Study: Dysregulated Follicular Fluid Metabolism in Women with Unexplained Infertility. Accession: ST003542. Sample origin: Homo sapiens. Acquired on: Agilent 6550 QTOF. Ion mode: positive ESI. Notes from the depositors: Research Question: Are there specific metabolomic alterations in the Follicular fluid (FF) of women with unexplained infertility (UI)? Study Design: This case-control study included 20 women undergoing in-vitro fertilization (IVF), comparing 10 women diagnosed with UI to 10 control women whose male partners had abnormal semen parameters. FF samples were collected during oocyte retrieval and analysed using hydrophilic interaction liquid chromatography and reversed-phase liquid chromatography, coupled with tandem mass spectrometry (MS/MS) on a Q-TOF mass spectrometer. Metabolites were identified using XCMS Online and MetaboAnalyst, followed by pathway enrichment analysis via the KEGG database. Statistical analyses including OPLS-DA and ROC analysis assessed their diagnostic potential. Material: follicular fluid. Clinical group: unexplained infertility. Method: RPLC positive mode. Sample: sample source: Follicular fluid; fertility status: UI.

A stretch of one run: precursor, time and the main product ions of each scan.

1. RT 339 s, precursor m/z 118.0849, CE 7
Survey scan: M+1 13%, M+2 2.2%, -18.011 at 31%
105.0682 (1.6)
118.0842 (100.0)

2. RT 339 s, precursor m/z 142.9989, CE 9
100.0768 (12.2)
100.9531 (16.1)
100.9952 (20.6)
102.0517 (46.5)
103.0519 (16.3)
114.9792 (7.8)
115.0520 (100.0)
117.0653 (67.3)
125.9816 (8.4)
128.0579 (17.6)
129.0656 (52.6)
141.0665 (47.1)
141.0914 (5.8)

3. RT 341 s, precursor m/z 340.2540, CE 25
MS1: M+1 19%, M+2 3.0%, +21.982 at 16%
113.1049 (21.6)
114.0893 (100.0)
209.1603 (68.7)
226.1865 (8.3)
227.1714 (29.0)
228.1537 (5.2)
322.2427 (49.9)
340.2550 (35.6)

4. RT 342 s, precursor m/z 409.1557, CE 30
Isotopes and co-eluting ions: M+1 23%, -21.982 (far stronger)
100.0734 (11.3)
101.0546 (14.3)
107.0766 (12.8)
109.0630 (12.7)
109.0962 (12.7)
113.0565 (4.7)
119.0784 (9.8)
121.0647 (11.3)
123.1145 (11.5)
127.0706 (7.0)
155.0642 (24.1)
166.1001 (16.0)
200.0351 (11.9)
207.0288 (8.8)
217.1194 (7.3)
221.1103 (16.0)
231.0656 (5.6)
240.0978 (7.4)
242.0713 (6.7)
257.1854 (5.3)
275.0672 (18.7)
283.0858 (4.1)
301.9152 (5.5)
307.9849 (5.4)
362.2193 (6.1)
407.1737 (8.1)
407.2187 (15.3)
409.1539 (100.0)

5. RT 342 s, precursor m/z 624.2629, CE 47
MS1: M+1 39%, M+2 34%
102.0873 (7.9)
123.1158 (6.5)
125.0130 (93.4)
151.0255 (7.8)
152.0255 (11.3)
163.0277 (21.6)
179.0587 (76.6)
189.0429 (9.0)
207.0534 (60.7)
220.0846 (45.0)
238.0955 (100.0)
345.1767 (4.9)

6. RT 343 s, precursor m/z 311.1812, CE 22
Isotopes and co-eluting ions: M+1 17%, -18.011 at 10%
107.0460 (5.0)
111.0431 (10.2)
121.0993 (9.3)
125.0570 (7.8)
144.0985 (4.9)
153.0513 (18.9)
181.1207 (5.5)
191.1029 (10.7)
209.1137 (100.0)
210.1165 (9.9)
237.1085 (24.2)

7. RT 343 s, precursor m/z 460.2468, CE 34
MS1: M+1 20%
100.0454 (5.9)
101.0206 (12.4)
102.0895 (100.0)
103.0924 (14.7)
105.0680 (41.6)
110.0951 (7.8)
111.0771 (7.2)
112.0412 (8.2)
115.0361 (15.9)
119.0827 (8.3)
121.0594 (5.8)
123.1169 (37.1)
124.1177 (7.2)
145.0468 (9.2)
158.0761 (6.9)
159.0631 (39.0)
184.1652 (6.8)
189.0732 (16.7)
201.1128 (7.0)
206.0974 (5.1)
216.1189 (20.0)
217.1205 (7.7)
221.1464 (8.4)
242.1358 (6.4)
246.1289 (32.7)
247.1260 (6.7)
270.0474 (23.0)
285.0701 (48.6)

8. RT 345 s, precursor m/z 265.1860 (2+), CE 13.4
102.0891 (13.9)
102.9647 (3.4)
109.0992 (8.0)
111.0436 (12.1)
117.0497 (5.0)
121.0628 (27.7)
123.1137 (4.1)
136.0368 (6.1)
137.0941 (3.7)
145.0989 (3.7)
148.9445 (3.3)
149.0564 (3.5)
153.0628 (4.5)
159.0789 (5.3)
164.0675 (46.9)
165.0692 (5.9)
179.0994 (4.0)
184.1656 (3.3)
185.1305 (3.5)
189.0382 (4.4)
190.0295 (5.6)
206.1126 (8.5)
207.0544 (7.7)
209.1106 (4.5)
220.1380 (5.5)
246.1141 (4.4)
265.1860 (100.0)
328.1841 (4.0)

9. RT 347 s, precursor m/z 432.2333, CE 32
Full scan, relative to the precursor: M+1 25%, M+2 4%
105.0680 (100.0)
106.0707 (13.6)
121.0632 (41.7)
147.0637 (6.4)

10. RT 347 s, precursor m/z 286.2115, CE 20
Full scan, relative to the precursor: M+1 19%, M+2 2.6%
144.0988 (4.9)
159.0768 (11.2)
175.1090 (19.0)
216.1352 (12.3)
218.1498 (100.0)
219.1545 (10.4)
286.2112 (75.8)

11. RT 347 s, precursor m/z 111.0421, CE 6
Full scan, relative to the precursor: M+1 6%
110.0550 (2.1)
111.0419 (100.0)
111.0795 (6.6)
111.1023 (0.6)

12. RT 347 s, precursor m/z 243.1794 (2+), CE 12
102.0899 (100.0)
103.0923 (7.8)
123.1138 (52.2)
127.0225 (4.5)
243.1788 (37.1)
302.1901 (29.7)
303.1944 (7.8)
424.2999 (5.9)

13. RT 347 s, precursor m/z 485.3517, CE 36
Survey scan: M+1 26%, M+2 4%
102.0893 (100.0)
123.1146 (17.5)
302.1919 (4.4)

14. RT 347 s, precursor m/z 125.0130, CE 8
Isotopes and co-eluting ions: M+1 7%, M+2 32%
105.0684 (3.2)
107.0243 (2.7)
108.0506 (1.4)
125.0127 (100.0)

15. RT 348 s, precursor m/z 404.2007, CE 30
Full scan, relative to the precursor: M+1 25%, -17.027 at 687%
105.0679 (100.0)
106.0702 (12.2)
111.0408 (7.8)
121.0628 (52.0)
122.0661 (4.6)
129.0527 (12.4)

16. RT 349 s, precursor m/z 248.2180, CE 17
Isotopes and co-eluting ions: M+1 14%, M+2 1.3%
106.0846 (100.0)

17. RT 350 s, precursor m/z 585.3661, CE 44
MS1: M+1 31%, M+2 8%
102.0895 (100.0)
123.1146 (18.4)
202.1031 (22.9)
284.1804 (5.3)

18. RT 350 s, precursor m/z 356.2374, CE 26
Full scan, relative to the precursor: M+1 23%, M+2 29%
101.0581 (4.3)
103.0709 (5.2)
115.0350 (6.2)
117.0505 (17.5)
118.0541 (5.7)
123.1139 (5.6)
131.0692 (7.7)
135.1157 (6.8)
141.9955 (4.6)
144.0984 (9.1)
153.0514 (10.7)
179.0987 (11.3)
181.0459 (5.7)
181.1138 (4.0)
182.1105 (9.6)
189.0529 (4.5)
195.1326 (5.2)
200.9246 (4.2)
209.1136 (100.0)
210.1080 (8.9)
227.1696 (5.9)
237.1078 (51.6)
250.1064 (5.2)
255.1170 (9.8)
286.8994 (4.9)

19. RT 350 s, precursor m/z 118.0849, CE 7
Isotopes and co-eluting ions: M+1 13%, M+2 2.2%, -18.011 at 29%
118.0636 (10.6)
118.0845 (100.0)
118.1186 (2.3)

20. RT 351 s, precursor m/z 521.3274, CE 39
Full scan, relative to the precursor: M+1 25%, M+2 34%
102.0894 (100.0)
123.1144 (8.1)
128.1050 (6.5)
162.0733 (4.9)
184.1649 (10.4)
302.1909 (9.7)
485.3505 (14.9)
486.3542 (5.0)

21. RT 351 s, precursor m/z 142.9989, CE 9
100.0315 (33.8)
102.9540 (10.3)
103.0521 (100.0)
111.0422 (22.9)
114.9417 (13.9)
115.0502 (37.0)
116.0607 (42.2)
117.0647 (14.0)
126.0894 (35.5)
127.0195 (31.9)
128.0674 (68.2)
130.0756 (48.9)

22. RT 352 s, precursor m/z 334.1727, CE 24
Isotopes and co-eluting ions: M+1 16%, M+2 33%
115.0362 (6.8)
120.0549 (100.0)
122.0511 (9.0)
123.1145 (12.7)
136.0503 (5.9)
230.0421 (23.0)
231.0467 (4.5)

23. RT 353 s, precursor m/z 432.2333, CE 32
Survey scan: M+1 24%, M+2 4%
105.0680 (100.0)
111.0412 (7.6)
121.0630 (37.4)
147.0640 (4.3)

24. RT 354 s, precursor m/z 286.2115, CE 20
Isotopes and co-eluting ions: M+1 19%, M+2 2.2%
159.0784 (6.9)
173.0912 (7.5)
175.1080 (11.1)
176.1119 (4.6)
216.1337 (9.6)
218.1502 (100.0)
219.1509 (6.2)
286.2125 (72.9)

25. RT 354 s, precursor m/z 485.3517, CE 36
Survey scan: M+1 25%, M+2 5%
102.0894 (100.0)
103.0923 (4.6)
123.1140 (7.5)
128.1054 (7.4)
162.0738 (4.2)
184.1656 (20.3)
185.1692 (5.0)
202.1036 (8.6)
302.1901 (10.2)
385.2659 (6.7)

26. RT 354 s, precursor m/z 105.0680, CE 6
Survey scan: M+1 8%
103.0502 (2.4)
105.0676 (100.0)

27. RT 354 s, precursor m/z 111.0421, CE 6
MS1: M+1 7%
110.0586 (1.6)
111.0413 (100.0)
111.0772 (10.1)

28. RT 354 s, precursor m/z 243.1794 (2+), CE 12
102.0898 (100.0)
103.0932 (6.5)
109.0963 (4.9)
123.1144 (32.8)
124.1194 (5.5)
127.0201 (14.2)
142.9968 (5.2)
143.9937 (5.9)
145.0491 (7.3)
162.0749 (4.6)
164.6058 (4.2)
173.1207 (5.6)
185.0600 (4.2)
193.1350 (54.7)
193.6382 (7.4)
202.1023 (25.0)
243.1796 (48.7)
302.1916 (25.1)
324.2139 (5.1)
345.2309 (23.9)

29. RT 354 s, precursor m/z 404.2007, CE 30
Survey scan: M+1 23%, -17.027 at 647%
105.0678 (100.0)
106.0712 (9.4)
111.0407 (8.0)
119.0459 (5.8)
121.0625 (53.7)
122.0655 (5.1)
129.0520 (11.4)

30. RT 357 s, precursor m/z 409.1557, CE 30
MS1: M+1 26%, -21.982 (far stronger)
105.0673 (5.8)
109.0647 (6.5)
120.0768 (8.6)
122.0644 (3.9)
123.0399 (6.5)
127.0352 (12.8)
138.0633 (9.8)
158.9346 (2.6)
171.1012 (8.7)
177.0838 (13.5)
191.1349 (3.8)
203.1311 (3.1)
249.0378 (4.4)
263.1221 (8.8)
275.0499 (5.0)
275.1249 (4.0)
332.1119 (8.2)
339.1493 (2.1)
344.8157 (1.8)
352.2079 (3.0)
389.2177 (6.0)
409.1550 (100.0)

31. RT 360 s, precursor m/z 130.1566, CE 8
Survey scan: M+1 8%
103.0522 (1.7)
112.0967 (0.7)
130.1567 (100.0)

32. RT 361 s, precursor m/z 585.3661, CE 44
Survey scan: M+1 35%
102.0890 (100.0)
123.1147 (22.3)
128.1031 (4.4)
145.0486 (6.1)
156.0893 (4.1)
184.1654 (7.3)
202.1039 (38.3)
284.1816 (5.2)
285.1799 (5.7)

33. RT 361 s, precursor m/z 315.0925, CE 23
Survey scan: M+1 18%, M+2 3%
100.0361 (26.9)
102.0888 (65.2)
109.0612 (21.2)
122.0193 (21.4)
123.1136 (28.1)
130.0605 (21.1)
142.0627 (29.2)
154.0612 (38.7)
156.0761 (45.3)
168.0766 (23.8)
180.0643 (31.2)
181.0736 (41.8)
183.0882 (38.2)
193.0704 (64.8)
194.0794 (100.0)
195.0862 (69.4)
196.0942 (34.5)
198.0757 (18.1)
211.0826 (74.2)
221.0662 (20.8)
222.0486 (18.7)
223.0813 (66.9)
226.0842 (20.3)
239.0773 (53.7)
253.0921 (78.2)
254.0985 (87.5)
255.1057 (26.2)
270.0702 (34.2)

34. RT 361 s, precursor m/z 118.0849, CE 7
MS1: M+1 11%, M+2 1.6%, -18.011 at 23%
104.0618 (2.0)
118.0842 (100.0)

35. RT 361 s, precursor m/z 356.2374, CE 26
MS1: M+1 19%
102.0617 (4.1)
102.0891 (7.9)
103.0736 (6.1)
105.0673 (10.7)
111.0367 (5.0)
135.0419 (4.3)
144.0989 (4.2)
153.0505 (9.3)
161.1289 (8.8)
180.1698 (4.3)
181.0449 (10.4)
191.1022 (14.0)
207.0933 (6.1)
209.1134 (100.0)
237.1062 (33.8)
255.1193 (8.3)
269.1806 (4.4)

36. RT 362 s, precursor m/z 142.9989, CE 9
102.0443 (57.0)
103.0503 (55.9)
115.0526 (61.4)
115.9860 (79.9)
117.0609 (28.5)
126.0324 (36.3)
127.0215 (35.7)
127.0521 (100.0)
128.0460 (27.6)

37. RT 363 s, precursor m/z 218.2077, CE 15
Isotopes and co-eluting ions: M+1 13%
102.0902 (13.4)
103.0284 (3.9)
106.0840 (12.5)
114.9419 (3.5)
114.9816 (5.5)
116.9933 (5.7)
117.9892 (7.8)
118.9871 (4.9)
119.0457 (2.7)
119.0824 (6.1)
119.9843 (4.0)
121.9646 (3.3)
130.0681 (3.2)
135.0443 (2.8)
136.0786 (3.0)
141.0457 (3.2)
145.0869 (3.5)
149.0566 (5.7)
158.9701 (6.4)
159.0756 (5.2)
160.0517 (4.0)
160.0791 (4.2)
161.0762 (3.5)
174.1811 (6.6)
186.0557 (3.4)
200.1992 (8.1)
203.1389 (3.0)
218.2075 (100.0)

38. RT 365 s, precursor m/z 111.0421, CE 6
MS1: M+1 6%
111.0416 (100.0)
111.0780 (6.0)
111.2792 (1.2)

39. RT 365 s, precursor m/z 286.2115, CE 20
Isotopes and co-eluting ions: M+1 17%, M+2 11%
107.0834 (4.7)
127.1095 (6.0)
144.0984 (6.1)
159.0766 (6.4)
173.0914 (8.2)
175.1073 (24.9)
216.1356 (11.7)
218.1499 (100.0)
219.1526 (13.0)
286.2114 (55.6)

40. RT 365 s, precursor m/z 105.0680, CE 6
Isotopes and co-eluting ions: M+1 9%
103.0533 (6.4)
105.0683 (100.0)

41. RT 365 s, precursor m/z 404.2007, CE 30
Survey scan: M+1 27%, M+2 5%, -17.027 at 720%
105.0678 (100.0)
106.0700 (9.0)
111.0419 (7.1)
119.0469 (9.2)
121.0627 (60.6)
122.0653 (7.7)
129.0524 (7.9)

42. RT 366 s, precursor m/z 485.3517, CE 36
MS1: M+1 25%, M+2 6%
102.0899 (100.0)
103.0933 (18.1)
123.1147 (12.7)
128.1043 (9.2)
170.0962 (5.2)
182.1128 (9.9)
184.1656 (28.0)
302.1921 (4.4)
385.2564 (4.4)

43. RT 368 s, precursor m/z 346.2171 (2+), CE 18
102.0891 (20.8)
109.0621 (27.1)
109.0994 (15.7)
111.0799 (12.3)
115.0740 (14.4)
123.1142 (54.7)
145.0475 (11.2)
157.0968 (11.9)
168.0754 (13.0)
173.1304 (11.2)
183.0864 (25.8)
195.0500 (11.5)
195.0859 (41.1)
197.1130 (10.9)
209.0748 (21.3)
214.0461 (28.2)
222.0745 (17.7)
223.0794 (21.5)
239.0777 (40.1)
240.1462 (12.7)
241.1389 (11.7)
246.9069 (13.1)
253.0929 (43.3)
254.1003 (100.0)
271.1042 (15.3)
283.0961 (11.3)
287.1946 (11.0)
311.1963 (10.8)

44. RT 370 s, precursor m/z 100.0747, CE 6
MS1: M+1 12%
100.0196 (6.6)
100.0736 (100.0)

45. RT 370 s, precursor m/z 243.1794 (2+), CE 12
102.0896 (100.0)
103.0926 (13.5)
105.0311 (28.5)
123.0777 (9.8)
123.1148 (46.8)
127.0211 (61.8)
129.1058 (9.2)
131.0568 (7.6)
136.0806 (8.8)
142.5977 (6.7)
142.9985 (55.3)
143.0914 (26.9)
143.9924 (14.5)
144.0607 (7.2)
173.6250 (7.4)
181.1533 (11.5)
184.1641 (7.2)
185.1293 (7.6)
193.1348 (54.1)
202.1054 (9.0)
224.0515 (7.3)
227.1343 (7.0)
243.1774 (21.0)
245.1476 (8.5)
302.1907 (38.0)
303.1957 (8.4)
345.2328 (17.5)
424.3002 (7.0)

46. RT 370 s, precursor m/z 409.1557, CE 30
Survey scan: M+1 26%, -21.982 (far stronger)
111.0783 (14.3)
120.0535 (26.5)
121.0975 (29.9)
125.0568 (19.6)
132.8880 (20.1)
135.1153 (13.7)
162.0627 (11.7)
176.1166 (16.3)
183.1127 (14.1)
192.1084 (20.3)
199.1418 (12.5)
205.1366 (15.7)
223.1084 (14.5)
234.1823 (12.2)
241.1181 (18.1)
261.1406 (17.1)
267.2053 (17.5)
269.2015 (12.5)
282.2059 (11.1)
289.0988 (13.8)
293.1390 (12.1)
294.0237 (27.0)
323.0862 (11.3)
329.2031 (18.4)
389.3687 (15.1)
407.2171 (42.7)
407.2511 (14.1)
409.1561 (100.0)

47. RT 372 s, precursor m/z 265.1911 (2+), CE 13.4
102.0900 (100.0)
119.0463 (5.1)
121.0628 (6.4)
123.1141 (36.7)
124.1178 (5.6)
128.1038 (5.3)
144.0984 (5.4)
145.0459 (11.4)
146.1145 (12.0)
164.6057 (7.7)
206.0978 (4.1)
215.1452 (5.9)
246.1281 (7.0)
265.1886 (42.6)
302.1899 (7.3)
346.2178 (37.0)

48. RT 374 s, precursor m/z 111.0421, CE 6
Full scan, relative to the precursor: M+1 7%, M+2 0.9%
110.0586 (1.2)
111.0215 (0.9)
111.0418 (100.0)
111.0779 (11.1)

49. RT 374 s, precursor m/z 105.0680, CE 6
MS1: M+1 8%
103.0529 (7.6)
105.0679 (100.0)

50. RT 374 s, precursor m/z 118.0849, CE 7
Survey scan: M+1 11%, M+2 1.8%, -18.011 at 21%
105.0637 (1.5)
118.0842 (100.0)

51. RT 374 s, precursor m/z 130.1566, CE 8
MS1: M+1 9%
103.0528 (1.9)
112.9647 (3.0)
130.1563 (100.0)
